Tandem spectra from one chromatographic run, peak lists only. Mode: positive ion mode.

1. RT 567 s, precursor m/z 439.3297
(437.2335 100)
(234.1295 79)
(138.0360 76)
(429.2578 76)
(263.1701 69)
(307.1855 59)
(383.2116 56)
(248.1520 55)
(417.1991 51)
(204.0815 51)
(402.2623 45)
(217.1854 44)
(290.1595 44)
(232.1285 42)

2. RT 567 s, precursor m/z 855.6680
(439.3185 100)
(440.3216 36)
(457.3320 16)
(441.3265 7)
(366.3241 6)
(458.3488 5)
(365.3186 4)
(442.3298 4)
(437.3586 4)
(421.3163 3)
(442.3002 3)
(535.2056 3)
(459.3365 2)
(383.3268 2)

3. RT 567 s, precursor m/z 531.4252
(529.3066 100)
(385.2317 83)
(529.3477 70)
(350.2836 68)
(472.3764 68)
(378.1579 64)
(529.8008 63)
(514.2108 59)
(118.0824 57)
(241.1376 57)
(411.3410 57)
(202.0885 56)
(467.1891 53)
(515.7186 53)

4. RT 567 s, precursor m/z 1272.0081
(439.3205 100)
(440.3210 37)
(855.6478 33)
(856.6533 30)
(857.6556 9)
(457.3306 8)
(441.3209 6)
(858.6617 4)
(458.3294 4)
(226.9615 2)
(442.3497 2)

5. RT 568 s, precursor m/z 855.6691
(439.3189 100)
(440.3215 27)
(457.3293 16)
(441.3229 8)
(366.3229 6)
(365.3177 5)
(458.3287 5)
(437.3577 5)
(421.2888 4)
(295.1306 3)
(263.1600 3)
(248.1495 2)
(459.3381 2)
(370.3025 2)

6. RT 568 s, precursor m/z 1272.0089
(439.3178 100)
(855.6457 29)
(440.3209 21)
(856.6538 20)
(457.3315 16)
(857.6598 8)
(441.3263 5)
(565.2844 4)
(458.3248 3)
(704.2972 3)
(857.7315 2)
(99.0505 2)
(1269.6117 2)
(619.7761 2)

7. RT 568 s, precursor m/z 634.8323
(307.1281 100)
(278.1038 76)
(263.1577 73)
(95.0875 60)
(417.1884 58)
(385.2239 57)
(279.1133 55)
(245.1214 48)
(220.1091 48)
(246.1321 46)
(165.0491 46)
(631.4341 46)
(387.2407 44)
(264.1439 43)

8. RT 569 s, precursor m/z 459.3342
(457.3077 100)
(246.1147 60)
(277.1903 59)
(440.3611 59)
(412.0829 57)
(429.2797 56)
(401.2192 53)
(405.4423 53)
(456.2791 53)
(138.0507 52)
(206.0668 47)
(449.7665 47)
(427.2471 46)
(398.2996 45)

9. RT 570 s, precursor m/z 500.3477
(459.3212 100)
(460.3291 47)
(463.3512 12)
(440.3277 12)
(226.9516 12)
(358.3037 12)
(461.3247 12)
(199.1659 10)
(365.1142 10)
(138.0922 9)
(214.1174 9)
(459.4162 9)
(190.0717 9)
(325.3318 8)

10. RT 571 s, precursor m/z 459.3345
(382.3043 100)
(457.3572 95)
(138.0595 75)
(395.3513 70)
(157.1013 67)
(152.0557 64)
(276.0919 64)
(385.6998 64)
(395.1733 64)
(375.2113 63)
(393.8456 63)
(175.1121 62)
(349.8066 62)
(317.1595 59)

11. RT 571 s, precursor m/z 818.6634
(459.3229 100)
(382.3069 63)
(460.3245 62)
(456.2772 16)
(457.3047 12)
(815.4906 10)
(384.3118 10)
(461.3300 9)
(141.1221 8)
(360.3214 7)
(455.2801 7)
(460.3825 7)
(293.1126 6)
(462.3250 6)

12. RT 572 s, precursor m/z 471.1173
(469.2820 100)
(172.1168 60)
(116.0525 40)
(280.1145 33)
(246.1330 28)
(255.0897 17)
(469.3786 17)
(172.1440 15)
(281.1456 15)
(468.5513 15)
(468.3151 14)
(170.0834 14)
(143.0856 13)
(218.0724 13)

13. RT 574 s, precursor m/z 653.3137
(566.2862 100)
(503.2422 69)
(549.2849 52)
(465.2282 51)
(422.2443 49)
(521.2899 40)
(593.2778 39)
(575.2665 33)
(635.2845 32)
(466.2305 31)
(567.2890 29)
(594.2780 27)
(551.2664 27)
(423.2528 26)

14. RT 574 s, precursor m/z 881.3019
(471.1052 100)
(473.1027 76)
(472.1070 24)
(474.1037 22)
(172.1158 21)
(475.0991 13)
(286.0353 5)
(116.0544 4)
(476.1017 4)
(128.1425 4)
(288.0362 3)
(268.0286 3)
(520.3380 2)
(477.0947 2)

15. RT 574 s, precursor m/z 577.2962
(549.2775 100)
(574.4561 58)
(561.2882 55)
(426.2231 48)
(461.1889 46)
(550.2797 42)
(421.2427 39)
(533.2528 35)
(562.2858 35)
(531.2466 35)
(311.1539 28)
(433.2007 28)
(476.2202 28)
(435.2363 28)

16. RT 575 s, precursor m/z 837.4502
(278.1039 100)
(246.1308 38)
(310.0746 20)
(279.1023 16)
(248.1466 16)
(247.1418 14)
(263.1579 14)
(387.2448 11)
(245.1205 10)
(280.1077 10)
(557.2109 9)
(244.1153 9)
(385.2272 9)
(420.2211 9)

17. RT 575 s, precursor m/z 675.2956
(549.2860 100)
(550.2895 44)
(265.1407 32)
(616.2668 30)
(503.2420 21)
(599.2576 19)
(631.2941 19)
(617.2632 17)
(572.2652 16)
(521.2835 14)
(571.2676 14)
(543.2732 13)
(247.1330 13)
(588.2652 13)

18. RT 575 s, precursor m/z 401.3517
(383.3300 100)
(365.3172 47)
(384.3400 30)
(159.1153 24)
(131.0839 23)
(219.2130 21)
(341.3286 20)
(145.0998 19)
(157.1004 18)
(355.3393 18)
(366.3322 18)
(271.2002 17)
(149.0947 17)
(289.2560 16)

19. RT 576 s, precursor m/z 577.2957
(549.2846 100)
(550.2793 95)
(521.2911 79)
(447.2143 53)
(461.2265 53)
(561.2803 52)
(421.2389 45)
(521.2428 44)
(448.2273 43)
(522.2798 43)
(575.3899 38)
(461.1989 38)
(475.2361 38)
(493.2637 33)

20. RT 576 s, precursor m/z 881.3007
(471.1078 100)
(473.1014 86)
(472.1075 28)
(474.1029 26)
(172.1169 25)
(268.0196 9)
(128.1445 7)
(173.1273 7)
(475.1000 6)
(286.0357 6)
(476.1048 6)
(270.0197 6)
(404.3092 5)
(416.8700 5)

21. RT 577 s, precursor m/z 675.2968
(549.2869 100)
(550.2933 44)
(571.2652 27)
(265.1420 17)
(632.5215 16)
(572.2667 14)
(351.2851 14)
(397.1179 12)
(599.2551 12)
(551.3094 12)
(421.2419 11)
(543.2722 10)
(475.2392 10)
(404.3153 10)

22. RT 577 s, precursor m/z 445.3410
(443.2858 100)
(404.3097 90)
(174.0871 63)
(208.1112 63)
(191.1899 61)
(442.2299 58)
(442.3440 55)
(253.1716 53)
(160.0979 50)
(346.2848 50)
(383.2115 49)
(141.1246 47)
(243.9507 47)
(427.2148 47)

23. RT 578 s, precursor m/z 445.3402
(404.3022 100)
(443.3022 78)
(418.2034 59)
(428.2345 57)
(126.9415 54)
(277.2730 53)
(399.1973 52)
(175.0488 51)
(428.3291 51)
(306.1910 50)
(158.9719 49)
(243.9689 49)
(279.1645 49)
(400.3667 46)

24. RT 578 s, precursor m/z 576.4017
(550.2700 100)
(561.2864 87)
(574.4097 65)
(334.2115 63)
(400.7888 57)
(158.9769 56)
(275.1999 55)
(353.2827 55)
(565.3759 55)
(337.1822 53)
(526.8044 53)
(506.3591 51)
(221.1254 50)
(320.8546 49)

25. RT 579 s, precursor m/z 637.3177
(559.2691 100)
(560.2714 46)
(587.2643 41)
(619.2879 32)
(620.2969 23)
(487.2491 20)
(549.2890 20)
(486.2297 19)
(503.2440 18)
(473.2305 18)
(546.2614 16)
(422.2515 16)
(621.3082 15)
(459.2118 14)

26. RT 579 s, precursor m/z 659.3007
(599.2574 100)
(641.2691 53)
(537.2222 40)
(627.2513 36)
(600.2656 32)
(642.2819 29)
(583.2642 26)
(539.2338 24)
(609.2513 22)
(510.2289 20)
(538.2193 20)
(500.2092 18)
(619.2904 18)
(540.2273 15)

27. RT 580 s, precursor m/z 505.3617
(503.5453 100)
(437.2411 82)
(490.5456 71)
(458.3664 66)
(463.3669 63)
(174.0338 62)
(284.2997 62)
(437.2800 62)
(155.0663 60)
(485.3688 60)
(439.1374 57)
(242.1971 56)
(373.2933 56)
(489.7660 56)

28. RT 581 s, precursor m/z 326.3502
(256.2632 100)
(257.2660 21)
(172.1667 15)
(284.2916 10)
(88.0747 8)
(186.1857 7)
(284.3165 7)
(324.2369 7)
(102.0928 7)
(239.2712 7)
(95.0853 7)
(125.0922 6)
(144.1425 6)
(137.1351 6)

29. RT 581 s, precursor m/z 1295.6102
(659.2810 100)
(660.2849 53)
(661.2881 12)
(637.2986 4)

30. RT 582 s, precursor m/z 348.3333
(222.0734 100)
(323.1469 93)
(236.1158 79)
(266.1311 78)
(308.2557 76)
(346.2032 72)
(95.9294 67)
(223.0320 67)
(160.2011 66)
(207.2539 64)
(309.2065 64)
(261.1501 61)
(346.1735 61)
(303.1391 60)

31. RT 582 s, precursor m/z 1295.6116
(659.2861 100)
(660.2888 42)
(661.2877 15)
(662.2997 5)
(637.3027 4)

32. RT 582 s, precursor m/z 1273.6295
(637.3022 100)
(638.3048 53)
(639.3068 19)
(619.2944 17)
(620.2955 7)
(621.2947 4)
(640.3190 4)
(659.2761 4)
(559.2867 3)
(559.2717 2)
(660.2964 2)
(636.2840 2)

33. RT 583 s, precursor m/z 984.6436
(659.2852 100)
(660.2836 53)
(661.2866 10)
(599.2742 2)

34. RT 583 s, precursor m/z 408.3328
(406.3326 100)
(341.2513 60)
(389.3097 56)
(305.2314 35)
(241.1713 28)
(259.2530 26)
(212.0152 25)
(179.1180 24)
(319.2996 24)
(389.3382 24)
(393.4037 24)
(177.1690 23)
(331.4101 23)
(235.1386 23)

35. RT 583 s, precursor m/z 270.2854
(252.2693 100)
(219.0067 65)
(229.0468 60)
(136.1252 56)
(155.1055 54)
(244.2645 54)
(249.1516 54)
(253.2696 53)

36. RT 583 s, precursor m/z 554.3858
(552.3719 100)
(551.3524 84)
(552.2979 68)
(217.1060 65)
(544.4144 65)
(352.9113 62)
(133.0910 60)
(278.1071 59)
(226.9500 56)
(301.1818 55)
(336.2517 53)
(439.3393 53)
(551.8805 53)
(492.3470 51)

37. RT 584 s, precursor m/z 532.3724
(529.4027 100)
(529.8630 70)
(530.3676 55)
(445.8477 54)
(199.1578 49)
(509.7540 47)
(386.3060 46)
(276.1781 44)
(288.1916 43)
(466.3335 43)
(521.8635 43)
(199.1213 41)
(362.1292 41)
(341.1985 40)

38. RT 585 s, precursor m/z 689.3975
(687.4730 100)
(417.1837 94)
(278.1065 83)
(303.1012 72)
(439.1783 70)
(442.2064 67)
(147.0153 61)
(229.0831 61)
(353.0927 60)
(161.0988 59)
(374.0641 59)
(393.1958 57)
(165.1382 56)
(422.1598 56)

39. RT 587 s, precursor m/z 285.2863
(187.1756 100)
(103.0769 63)
(243.2332 48)
(104.0806 46)
(248.2605 46)
(262.2474 46)
(95.0907 44)
(125.1036 43)
(177.1769 39)
(215.2083 38)
(210.9966 36)
(251.2378 36)
(109.0689 35)
(173.1450 35)

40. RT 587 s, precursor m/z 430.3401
(394.2696 100)
(366.2366 52)
(427.2597 47)
(320.2376 46)
(195.1075 38)
(428.7702 38)
(414.3356 36)
(427.7327 35)
(427.8273 34)
(185.0207 33)
(428.2513 33)
(261.0954 32)
(343.2960 32)
(243.1463 30)

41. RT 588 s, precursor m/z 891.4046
(473.1717 100)
(475.1879 71)
(407.2122 66)
(439.1854 65)
(474.1732 62)
(476.1883 50)
(441.1959 47)
(409.2264 30)
(394.2015 25)
(507.1557 25)
(477.1829 22)
(505.1480 18)
(188.1036 18)
(408.2114 17)

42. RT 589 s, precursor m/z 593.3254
(591.3868 100)
(589.4142 91)
(591.4272 89)
(590.4100 88)
(591.4711 88)
(536.2818 82)
(537.2848 80)
(538.2844 74)
(551.3210 74)
(435.2094 73)
(491.2481 73)
(566.3254 72)
(565.2990 70)
(575.5729 68)

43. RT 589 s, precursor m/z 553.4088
(551.3373 100)
(195.1240 70)
(422.2122 56)
(337.2333 54)
(551.8158 53)
(185.1371 51)
(469.3017 51)
(480.3080 51)
(224.1324 49)
(305.1719 49)
(526.5762 48)
(543.8812 48)
(155.1499 46)
(187.1428 46)

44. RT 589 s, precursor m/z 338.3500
(256.2628 100)
(257.2694 31)
(156.1422 20)
(102.0967 12)
(142.9425 12)
(198.2203 12)
(228.2277 12)
(322.3129 12)
(181.1492 11)
(73.9526 11)
(158.1523 11)
(190.0903 11)
(323.2135 11)
(226.0838 10)

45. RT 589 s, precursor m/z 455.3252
(453.3335 100)
(453.2207 62)
(378.2914 56)
(453.2971 56)
(124.1171 49)
(291.1734 47)
(415.2943 47)
(393.2641 46)
(414.2728 46)
(107.0810 45)
(118.0839 45)
(204.0833 45)
(385.2259 43)
(128.1387 42)

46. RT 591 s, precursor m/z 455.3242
(453.3324 100)
(453.2992 70)
(415.2860 66)
(453.2092 44)
(195.1243 41)
(119.0891 40)
(388.2713 39)
(408.3924 37)
(185.1020 35)
(187.1512 34)
(413.2480 34)
(179.1234 34)
(414.2805 34)
(199.1409 33)

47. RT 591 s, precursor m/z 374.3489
(333.2761 100)
(97.1021 76)
(105.0667 65)
(243.1744 65)
(368.9297 65)
(221.0518 61)
(329.2263 59)
(372.1734 59)
(163.1049 58)
(163.1481 57)
(270.9758 55)
(309.2031 55)
(157.1006 53)
(193.1037 51)

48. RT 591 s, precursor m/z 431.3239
(431.3185 100)
(226.9506 17)
(125.0331 13)
(173.1321 11)
(228.0784 10)
(179.1017 10)
(152.0523 10)
(429.3773 10)
(248.1478 10)
(395.3362 9)
(415.2499 9)
(123.1130 8)
(415.3651 8)
(198.1287 8)

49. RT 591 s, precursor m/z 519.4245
(517.3747 100)
(479.3638 84)
(517.5224 84)
(393.2658 83)
(294.9583 79)
(472.3760 74)
(348.6915 72)
(457.3297 69)
(127.1144 67)
(145.1014 67)
(449.4254 67)
(455.2983 67)
(162.0851 66)
(150.1312 61)

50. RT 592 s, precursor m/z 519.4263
(517.3773 100)
(453.3347 56)
(491.3781 41)
(478.2709 33)
(295.1067 32)
(331.1607 32)
(485.8069 27)
(137.1077 27)
(454.3388 27)
(304.2212 26)
(494.2918 26)
(248.1293 26)
(485.3100 25)
(477.3012 25)

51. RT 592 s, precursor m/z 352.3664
(350.1892 100)
(160.1358 78)
(153.1003 76)
(247.2463 76)
(282.2823 76)
(311.2972 75)
(295.2799 71)
(181.0806 69)
(276.2841 63)
(187.0534 59)
(293.2806 59)
(309.2594 59)
(170.1515 57)
(111.1148 56)

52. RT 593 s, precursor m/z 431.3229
(431.3165 100)
(429.3160 31)
(226.9531 29)
(278.1047 16)
(383.3315 15)
(395.3313 14)
(248.1481 13)
(411.3299 12)
(311.3025 12)
(391.2872 11)
(193.1232 10)
(149.0195 10)
(133.9878 9)
(158.9679 9)

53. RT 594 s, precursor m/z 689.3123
(549.2858 100)
(550.2891 37)
(571.2672 26)
(616.2669 25)
(599.2614 12)
(617.2602 11)
(498.2013 10)
(551.2855 10)
(503.2469 9)
(572.2705 9)
(543.2693 8)
(645.3023 8)
(600.2598 8)
(521.2917 7)

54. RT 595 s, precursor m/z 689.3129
(549.2862 100)
(550.2919 41)
(571.2664 32)
(616.2651 19)
(248.1496 18)
(687.4223 15)
(572.2704 11)
(617.2643 10)
(599.2639 9)
(521.2739 9)
(645.3069 8)
(503.2455 8)
(498.2004 7)
(497.2271 6)

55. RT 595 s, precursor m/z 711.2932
(709.4076 100)
(637.2358 39)
(407.2166 29)
(638.2391 22)
(621.2486 21)
(455.1765 19)
(615.2534 18)
(593.2653 17)
(408.2174 15)
(457.1923 12)
(550.3035 12)
(594.2590 11)
(565.2491 11)
(571.2635 11)

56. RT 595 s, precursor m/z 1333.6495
(667.3127 100)
(668.3125 57)
(669.3157 12)
(649.3041 10)
(666.3254 6)
(689.2868 4)
(593.2874 4)
(381.1463 4)
(250.1765 4)
(624.3395 4)
(133.0773 4)
(655.0325 4)
(385.2236 4)
(649.3828 4)

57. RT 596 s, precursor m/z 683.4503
(248.1505 100)
(293.1132 81)
(263.1607 78)
(157.1025 64)
(679.4709 56)
(433.1947 55)
(355.0837 54)
(117.0878 47)
(546.1904 47)
(138.0409 47)
(633.4565 47)
(681.4609 47)
(160.0929 46)
(415.1997 46)

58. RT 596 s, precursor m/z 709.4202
(407.2089 100)
(456.1793 40)
(408.2090 37)
(455.1785 33)
(437.1736 30)
(706.4201 30)
(591.2647 30)
(707.4688 29)
(706.5203 29)
(593.2602 28)
(637.2504 24)
(150.1312 22)
(361.2663 21)
(678.4714 20)

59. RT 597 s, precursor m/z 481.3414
(441.3344 100)
(256.3070 27)
(442.3392 26)
(242.2879 25)
(479.2711 24)
(411.3398 22)
(180.1579 20)
(166.0526 18)
(129.0642 17)
(107.0876 16)
(371.2220 15)
(167.0487 15)
(442.2631 15)
(422.0492 14)

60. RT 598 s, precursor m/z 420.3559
(149.0235 100)
(383.3351 88)
(139.0406 81)
(203.1809 72)
(401.3373 63)
(355.2522 61)
(138.0351 57)
(192.0874 50)
(159.1275 49)
(359.6946 46)
(272.2147 46)
(349.6562 46)
(96.0774 45)
(119.0873 45)

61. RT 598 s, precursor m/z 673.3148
(627.2621 100)
(599.2617 96)
(601.2737 68)
(600.2673 59)
(583.2636 58)
(655.2862 57)
(628.2632 48)
(609.2455 41)
(499.2068 40)
(656.2932 34)
(537.2222 34)
(265.1390 33)
(273.1411 33)
(602.2664 31)

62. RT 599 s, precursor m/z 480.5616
(441.3413 100)
(477.3139 51)
(221.1403 40)
(253.1364 36)
(196.1424 34)
(265.1710 32)
(208.0994 30)
(197.1160 30)
(325.0913 30)
(125.0234 29)
(413.3519 29)
(439.3094 29)
(282.3145 28)
(331.2613 28)

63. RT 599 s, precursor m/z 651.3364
(559.2705 100)
(560.2720 42)
(633.3071 34)
(587.2656 31)
(549.2856 20)
(634.3084 14)
(503.2434 13)
(561.2797 13)
(473.2310 13)
(588.2698 12)
(579.2925 11)
(504.2483 9)
(550.2850 9)
(605.2750 8)

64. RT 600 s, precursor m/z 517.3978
(515.2338 100)
(515.7493 83)
(226.9491 41)
(403.1779 34)
(215.0644 32)
(515.3773 31)
(126.0331 30)
(262.7790 30)
(264.1384 28)
(265.1773 27)
(271.1619 27)
(151.0342 26)
(116.0586 25)
(298.1920 25)

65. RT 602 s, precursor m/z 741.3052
(673.3018 100)
(621.2437 36)
(674.3033 31)
(695.2775 24)
(599.2669 17)
(675.3105 13)
(651.2441 11)
(627.2592 9)
(655.2938 9)
(696.2910 9)
(265.9572 9)
(489.3244 8)
(735.3172 7)
(628.2780 7)

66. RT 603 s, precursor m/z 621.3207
(561.2859 100)
(562.2912 46)
(461.2327 34)
(462.2386 24)
(519.2657 19)
(517.2593 18)
(593.2715 18)
(594.2755 18)
(547.2661 17)
(619.2929 16)
(593.3046 16)
(434.2360 14)
(563.2920 14)
(460.2205 14)

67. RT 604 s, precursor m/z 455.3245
(413.2679 100)
(414.2744 31)
(415.2691 12)
(453.2888 7)
(193.1287 7)
(246.1651 5)
(452.2898 5)
(422.3073 5)
(452.3194 5)
(453.2380 5)
(153.0872 5)
(290.7236 5)
(344.1855 4)
(171.0010 4)

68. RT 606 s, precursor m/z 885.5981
(495.3000 100)
(496.3027 41)
(413.2672 36)
(414.2682 9)
(497.3082 8)
(301.1400 4)
(609.2695 2)

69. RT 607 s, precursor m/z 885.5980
(495.3022 100)
(413.2677 34)
(496.3058 29)
(414.2704 11)
(497.3073 5)
(301.1469 4)
(226.9527 3)
(609.2831 2)

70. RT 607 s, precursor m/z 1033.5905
(643.2890 100)
(644.2927 76)
(645.2950 51)
(413.2639 15)
(1031.6848 12)
(381.2769 11)
(347.2483 11)
(621.4475 11)
(643.4302 10)
(473.1249 10)
(580.3668 10)
(438.2023 9)
(142.8577 9)
(497.2775 9)

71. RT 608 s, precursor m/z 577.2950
(549.2449 100)
(549.2932 80)
(532.2523 77)
(550.2896 66)
(521.2870 60)
(521.2570 58)
(575.3739 55)
(475.2082 51)
(332.2445 48)
(567.2292 47)
(505.4074 47)
(449.2277 43)
(477.3757 43)
(332.1502 43)

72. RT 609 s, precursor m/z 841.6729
(413.2671 100)
(451.3753 92)
(452.3784 33)
(414.2705 26)
(839.4503 23)
(455.2941 17)
(278.1009 15)
(228.9631 14)
(226.9530 13)
(634.8951 13)
(264.0832 12)
(280.1046 11)
(419.2093 10)
(454.3090 10)

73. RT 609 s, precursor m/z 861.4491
(475.1889 100)
(476.1961 33)
(409.2361 30)
(859.5425 29)
(413.2637 25)
(477.1936 18)
(231.1595 16)
(859.6392 15)
(177.1197 11)
(320.8659 10)
(147.0057 10)
(381.2844 10)
(108.0451 10)
(430.9198 10)

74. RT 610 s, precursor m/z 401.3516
(383.3311 100)
(399.2765 51)
(147.1182 49)
(384.3294 40)
(199.1424 37)
(105.0684 37)
(171.1173 36)
(399.2038 35)
(203.1430 35)
(355.3383 32)
(243.1870 32)
(229.1662 31)
(177.1250 30)
(149.1317 29)

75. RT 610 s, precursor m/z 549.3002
(521.2880 100)
(547.2707 74)
(547.4089 60)
(481.2536 48)
(447.2267 45)
(436.2591 43)
(435.2472 40)
(411.1306 38)
(122.1008 37)
(147.0805 37)
(547.3570 37)
(421.2081 36)
(434.2399 36)
(245.1174 34)

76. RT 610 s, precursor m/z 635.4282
(575.3920 100)
(578.2911 59)
(430.9180 55)
(435.2350 53)
(576.3918 39)
(362.9296 35)
(463.2125 32)
(158.9650 32)
(226.9509 31)
(598.9016 30)
(478.2336 29)
(564.2589 28)
(489.3618 27)
(561.2719 26)

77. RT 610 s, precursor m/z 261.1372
(259.1154 100)
(259.1865 61)
(189.1242 57)
(143.1097 47)
(259.0872 45)
(199.1326 43)
(201.1223 43)
(259.2794 43)
(149.1190 41)
(214.1207 37)
(259.1641 34)
(191.1019 33)

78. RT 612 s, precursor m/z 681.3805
(594.3165 100)
(607.3221 49)
(608.3276 31)
(609.3430 26)
(493.2601 26)
(653.3346 25)
(595.3275 23)
(593.3141 19)
(561.2868 18)
(579.2900 18)
(596.3340 16)
(494.2583 16)
(679.3693 15)
(562.2966 15)

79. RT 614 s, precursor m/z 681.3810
(594.3192 100)
(607.3351 61)
(608.3281 39)
(593.3103 36)
(565.2850 28)
(493.2615 27)
(653.3287 27)
(679.4785 27)
(678.4882 25)
(595.3138 25)
(253.1594 22)
(566.2896 21)
(608.3741 21)
(494.2602 20)

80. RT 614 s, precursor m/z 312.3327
(158.9625 100)
(243.1067 82)
(107.9605 78)
(135.0424 77)
(226.9596 75)
(121.0672 73)
(268.9041 72)
(310.2191 72)
(173.0443 70)
(293.2191 68)
(310.2682 67)
(149.1362 62)
(209.7709 60)

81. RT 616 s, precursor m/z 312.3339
(252.1378 100)
(273.1879 96)
(274.1390 92)
(302.2017 88)
(194.0977 86)
(278.0728 86)
(293.1813 86)
(183.2125 85)
(212.2010 85)
(175.0335 73)
(202.0348 73)
(116.1028 71)
(180.0914 71)
(249.2368 71)

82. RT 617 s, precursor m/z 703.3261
(615.2932 100)
(616.2968 82)
(430.9167 75)
(226.9510 73)
(614.2560 72)
(587.2499 72)
(700.4557 61)
(598.2540 50)
(657.2521 45)
(543.2719 42)
(451.2414 38)
(499.9198 38)
(498.9070 35)
(617.2884 35)

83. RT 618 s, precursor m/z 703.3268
(615.2915 100)
(616.2980 85)
(598.2549 63)
(617.2977 55)
(593.3098 41)
(587.2620 37)
(643.2739 29)
(701.4717 28)
(588.2670 26)
(700.4464 26)
(614.2588 25)
(226.9494 25)
(657.2815 24)
(498.9039 23)

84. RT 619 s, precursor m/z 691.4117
(689.3672 100)
(535.2713 51)
(689.5082 35)
(536.2711 29)
(295.1255 14)
(537.2847 13)
(270.1237 13)
(554.8874 12)
(219.0970 12)
(436.1919 11)
(394.1970 11)
(621.3301 11)
(439.1677 11)
(688.4935 10)

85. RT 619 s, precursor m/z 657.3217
(585.2826 100)
(540.2471 62)
(539.2425 61)
(469.2042 52)
(483.2243 28)
(612.2566 26)
(627.3112 25)
(470.1966 25)
(381.1223 24)
(484.2137 24)
(585.4127 23)
(587.2933 22)
(654.5344 21)
(234.1294 20)

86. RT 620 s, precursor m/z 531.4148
(455.3099 100)
(529.3132 79)
(149.1258 52)
(529.8316 50)
(225.1161 48)
(385.3398 47)
(405.1374 44)
(435.2406 44)
(529.3909 44)
(162.0442 43)
(251.1239 43)
(528.3828 43)
(284.3335 40)
(464.8825 40)

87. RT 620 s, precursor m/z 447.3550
(445.2479 100)
(381.3030 80)
(242.9350 71)
(444.8115 62)
(289.1541 60)
(149.0287 54)
(399.2192 54)
(145.0963 52)
(158.1076 52)
(243.9502 52)
(153.1736 51)
(244.9423 49)
(426.3424 48)
(108.0758 47)

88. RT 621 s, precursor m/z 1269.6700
(635.3237 100)
(636.3265 47)
(637.3267 11)
(634.3177 4)

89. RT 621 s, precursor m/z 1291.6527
(657.3046 100)
(658.3075 49)
(659.3079 14)
(660.3156 3)
(635.3225 3)

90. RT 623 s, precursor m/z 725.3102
(657.3076 100)
(658.3127 46)
(679.2870 19)
(659.3101 11)
(539.2438 10)
(585.2918 8)
(680.3068 7)
(633.2467 7)
(722.4767 6)
(134.1042 5)
(722.5309 5)
(649.3339 5)
(261.1606 5)
(477.7498 5)

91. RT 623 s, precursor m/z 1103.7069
(657.3061 100)
(658.3109 42)
(659.3110 11)
(660.3117 5)
(635.3209 4)
(636.3387 3)
(469.2726 2)

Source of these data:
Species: Cyanobacteria
Instrument: maXis
Preparation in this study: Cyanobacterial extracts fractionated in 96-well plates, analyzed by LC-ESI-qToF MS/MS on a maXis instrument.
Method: LC-ESI-qToF MS/MS, maXis
Dataset: Cyanobacteria
